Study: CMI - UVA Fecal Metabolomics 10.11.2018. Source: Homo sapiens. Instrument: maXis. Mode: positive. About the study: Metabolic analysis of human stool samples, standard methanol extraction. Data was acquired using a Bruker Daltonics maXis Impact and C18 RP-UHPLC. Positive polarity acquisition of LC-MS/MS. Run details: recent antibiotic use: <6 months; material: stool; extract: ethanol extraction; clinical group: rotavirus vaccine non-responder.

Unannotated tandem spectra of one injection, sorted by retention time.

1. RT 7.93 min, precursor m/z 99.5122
strong (>30%): 97.010
medium (5-30%): 98.008 89.002 88.004 79.000
weak (<5%): 93.875 92.947

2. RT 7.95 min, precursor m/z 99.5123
strong (>30%): 97.011 88.004
medium (5-30%): 98.007 97.990 97.044 93.999 92.986 79.996

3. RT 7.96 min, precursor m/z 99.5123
strong (>30%): 98.007 97.009 88.005
medium (5-30%): 89.000 78.999
weak (<5%): 97.952 93.001 87.003 84.995

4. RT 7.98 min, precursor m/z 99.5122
strong (>30%): 97.009 88.005
medium (5-30%): 98.006 88.998 78.998
weak (<5%): 97.086 84.002

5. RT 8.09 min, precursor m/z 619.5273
strong (>30%): 619.527
medium (5-30%): 617.596 617.420 393.964 287.943 267.943 247.929 164.961 163.147 82.072

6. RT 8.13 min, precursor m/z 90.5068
strong (>30%): 88.005

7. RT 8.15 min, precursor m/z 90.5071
strong (>30%): 88.003
medium (5-30%): 79.997 78.998
weak (<5%): 79.034

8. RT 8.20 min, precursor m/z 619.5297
strong (>30%): 619.526
medium (5-30%): 617.524 509.187 279.115 245.936 223.049 147.115
weak (<5%): 415.965 393.974 331.957

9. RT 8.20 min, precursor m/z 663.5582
strong (>30%): 663.552
medium (5-30%): 661.532 661.448 646.662 607.386 439.207 366.054 365.137 263.237 123.118

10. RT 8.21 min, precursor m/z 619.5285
strong (>30%): 619.529
medium (5-30%): 565.241 509.191 355.264 283.263 227.925
weak (<5%): 617.451 245.936 233.131 149.128

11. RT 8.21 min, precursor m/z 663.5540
strong (>30%): 663.553
medium (5-30%): 661.531 660.512 607.399 229.106
weak (<5%): 661.480 646.612 551.317 495.259 269.188

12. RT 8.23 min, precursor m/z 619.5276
strong (>30%): 619.528
weak (<5%): 617.480 320.293 319.304 297.285 290.931 274.092 265.260 247.939 123.081

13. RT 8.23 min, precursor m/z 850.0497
strong (>30%): 808.003
medium (5-30%): 809.011 543.958 438.801 411.370 246.928 245.938 243.944 227.928 212.918

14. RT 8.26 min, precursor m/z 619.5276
strong (>30%): 619.534
medium (5-30%): 617.513 617.485 617.445 245.934 212.914
weak (<5%): 540.008 394.979 229.919 97.065

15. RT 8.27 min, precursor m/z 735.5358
strong (>30%): 175.135 166.133 137.107 115.075 108.085 101.098 99.081 87.043
medium (5-30%): 283.268 233.173

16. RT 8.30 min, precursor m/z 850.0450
strong (>30%): 808.993 808.002
medium (5-30%): 850.034 675.981 248.918 247.931 245.939 227.927 175.987 111.975

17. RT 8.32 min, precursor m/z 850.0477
strong (>30%): 809.001 808.001
medium (5-30%): 847.578 675.980 563.975 410.238 328.983 299.932 246.921 187.143

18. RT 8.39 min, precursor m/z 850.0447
strong (>30%): 807.997
medium (5-30%): 809.997 809.003 772.494 675.985 355.199 244.923 228.913 227.927 212.919

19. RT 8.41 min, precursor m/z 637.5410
strong (>30%): 637.539
medium (5-30%): 634.526 616.606 329.248 309.272 283.231 264.268 263.257 262.256 247.250

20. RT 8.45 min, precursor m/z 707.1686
strong (>30%): 707.176 365.139 225.043
medium (5-30%): 705.560 373.093 372.105 371.101 300.063 299.064 184.075

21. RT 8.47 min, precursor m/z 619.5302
strong (>30%): 619.530
medium (5-30%): 617.550 617.506 616.547 540.012 337.168
weak (<5%): 319.304 227.925 225.929 95.085

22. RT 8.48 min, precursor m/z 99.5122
strong (>30%): 97.010 88.003
medium (5-30%): 98.007 89.004

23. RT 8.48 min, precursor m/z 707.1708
strong (>30%): 707.171 184.074
medium (5-30%): 705.557 373.108 372.111 365.132 356.071 355.074 223.064 207.034

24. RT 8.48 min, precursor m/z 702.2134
strong (>30%): 371.104 355.071 299.063 285.009 281.054 225.041 223.064 184.074
medium (5-30%): 429.089 356.063

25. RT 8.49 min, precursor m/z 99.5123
strong (>30%): 98.008 97.010 89.002 88.003 78.999
medium (5-30%): 91.941 85.878 83.997

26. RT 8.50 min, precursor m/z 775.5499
strong (>30%): 737.495 447.295 389.252 186.124 175.138 117.092 81.031
medium (5-30%): 693.992 679.481 157.103

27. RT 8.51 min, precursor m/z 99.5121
strong (>30%): 97.009 88.005
medium (5-30%): 98.007 83.996 78.999
weak (<5%): 93.998 93.001 79.998

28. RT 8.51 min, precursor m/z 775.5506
strong (>30%): 693.987 679.455 505.334 447.294 389.257 233.172 186.126 157.105 117.089 81.032

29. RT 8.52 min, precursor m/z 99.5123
strong (>30%): 98.006 97.010 88.004 79.000
medium (5-30%): 89.001 86.943

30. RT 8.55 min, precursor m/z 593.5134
strong (>30%): 593.511 576.573 264.269
medium (5-30%): 577.575 558.566 546.564 310.312 309.281 265.273 236.239

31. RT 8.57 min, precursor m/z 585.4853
strong (>30%): 585.482
medium (5-30%): 582.368 311.289 299.139 298.293 282.277 265.260 223.099 167.144 97.063

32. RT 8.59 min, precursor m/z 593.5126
strong (>30%): 593.513 264.269
medium (5-30%): 577.578 576.574 546.563 309.273 282.282 265.268 236.239 95.084

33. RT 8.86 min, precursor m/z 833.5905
strong (>30%): 830.493 679.460 505.325 447.303 282.284 265.276 264.270 186.124 87.044 81.032

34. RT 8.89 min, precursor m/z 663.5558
strong (>30%): 663.555
medium (5-30%): 661.536 648.630
weak (<5%): 661.451 649.649 607.400 551.328 311.293 310.287 309.283

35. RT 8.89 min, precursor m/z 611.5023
strong (>30%): 611.498 609.362
medium (5-30%): 609.518 608.540 310.292 309.277 264.268 262.252 123.041 109.099

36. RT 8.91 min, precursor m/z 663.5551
strong (>30%): 663.555
medium (5-30%): 661.540
weak (<5%): 649.623 608.398 552.328 495.266 440.203 298.275 197.078 153.080

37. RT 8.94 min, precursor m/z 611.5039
strong (>30%): 611.501 609.363
medium (5-30%): 609.493 608.525 309.281 283.267 267.123
weak (<5%): 353.202 327.275 285.179

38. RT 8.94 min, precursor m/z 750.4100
strong (>30%): 711.388 710.386 709.381
medium (5-30%): 712.386 696.346 694.348 693.350 233.174 219.094 117.093

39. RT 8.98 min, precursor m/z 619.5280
strong (>30%): 619.528
medium (5-30%): 617.519 236.239
weak (<5%): 602.582 540.008 475.996 337.169 290.927 264.268 262.252

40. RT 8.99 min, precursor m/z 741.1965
strong (>30%): 429.092 299.064 239.094 167.057 149.046
medium (5-30%): 415.036 359.028 300.062 281.053 225.043

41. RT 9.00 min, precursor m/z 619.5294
strong (>30%): 619.529
medium (5-30%): 262.255 245.936 228.910
weak (<5%): 602.593 283.261 267.937 265.276 264.268 232.926

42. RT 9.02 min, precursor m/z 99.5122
strong (>30%): 97.009 88.003
medium (5-30%): 98.004 78.998 77.024
weak (<5%): 89.007

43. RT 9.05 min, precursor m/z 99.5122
strong (>30%): 97.010 88.005
medium (5-30%): 98.005 97.955 89.002 82.066

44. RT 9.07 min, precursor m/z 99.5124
strong (>30%): 97.009
medium (5-30%): 98.006 89.008 88.005 87.976 79.003
weak (<5%): 83.996

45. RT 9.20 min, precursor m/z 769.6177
strong (>30%): 769.617
medium (5-30%): 765.638 309.282 284.267 283.262 93.069
weak (<5%): 766.646 247.011 180.000 175.161

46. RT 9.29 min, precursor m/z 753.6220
strong (>30%): 753.623
medium (5-30%): 751.588 312.295
weak (<5%): 710.391 709.390 255.150 237.101 206.140 87.044 81.028

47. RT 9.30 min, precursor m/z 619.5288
strong (>30%): 619.526 264.270
medium (5-30%): 617.525 605.606 604.600 586.595 282.278 265.276 252.268
weak (<5%): 540.007

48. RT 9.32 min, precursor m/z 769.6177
strong (>30%): 769.620
medium (5-30%): 765.618 414.389 311.296 309.283 283.264
weak (<5%): 766.150 313.288 139.144 114.094

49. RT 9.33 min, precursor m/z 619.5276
strong (>30%): 619.527 264.270
medium (5-30%): 617.511 605.607 604.604 282.281 265.274 252.270
weak (<5%): 540.015 243.939

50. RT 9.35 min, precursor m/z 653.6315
strong (>30%): 265.271 264.269
medium (5-30%): 651.558 636.594 634.610 632.623 337.103 309.285 266.278 252.268

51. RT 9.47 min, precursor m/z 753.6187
strong (>30%): 753.622 751.606
medium (5-30%): 751.531 312.302
weak (<5%): 613.199 466.295 311.295 215.148 149.062 136.118

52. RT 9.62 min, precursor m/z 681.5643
strong (>30%): 681.569
medium (5-30%): 678.580 309.282
weak (<5%): 558.023 365.136 310.283 284.271 264.275 252.269 132.100

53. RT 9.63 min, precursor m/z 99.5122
strong (>30%): 97.009 88.005
medium (5-30%): 98.007 92.948 89.005 80.941

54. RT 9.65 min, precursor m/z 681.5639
strong (>30%): 681.563
medium (5-30%): 678.550 365.140 309.280 264.268 132.105
weak (<5%): 679.588 677.566 283.266 101.069

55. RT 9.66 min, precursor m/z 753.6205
strong (>30%): 753.622 751.606
medium (5-30%): 309.286 149.059
weak (<5%): 467.303 466.319 335.229 312.302 311.302 238.171

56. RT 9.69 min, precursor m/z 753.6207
strong (>30%): 753.623 751.606
medium (5-30%): 751.521 311.297 309.281 149.062
weak (<5%): 704.553 468.313 223.084 105.033

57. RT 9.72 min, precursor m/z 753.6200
strong (>30%): 753.622 751.607
medium (5-30%): 751.509 309.286 149.060
weak (<5%): 704.542 312.302 264.271 236.239 193.195

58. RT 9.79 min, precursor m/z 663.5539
strong (>30%): 663.556
medium (5-30%): 646.615 339.185 312.298 311.296 309.274 284.261 283.265 119.088 97.099

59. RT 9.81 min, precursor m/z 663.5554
strong (>30%): 663.555
medium (5-30%): 311.296 283.264 90.055
weak (<5%): 660.620 628.628 310.281 297.278 109.104 79.057

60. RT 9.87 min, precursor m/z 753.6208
strong (>30%): 753.621 751.612
medium (5-30%): 307.264 149.059
weak (<5%): 751.365 506.339 314.330 312.302 309.277 121.069

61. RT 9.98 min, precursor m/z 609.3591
strong (>30%): 609.361
medium (5-30%): 591.601 590.591 297.281 265.265 264.270 250.254 236.238
weak (<5%): 607.557 97.102

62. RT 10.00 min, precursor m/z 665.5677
strong (>30%): 665.570 663.555
medium (5-30%): 663.452
weak (<5%): 551.335 495.279 327.242 299.061 251.057 203.089 81.067

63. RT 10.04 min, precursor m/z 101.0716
strong (>30%): 101.072
medium (5-30%): 86.940 82.939 75.099
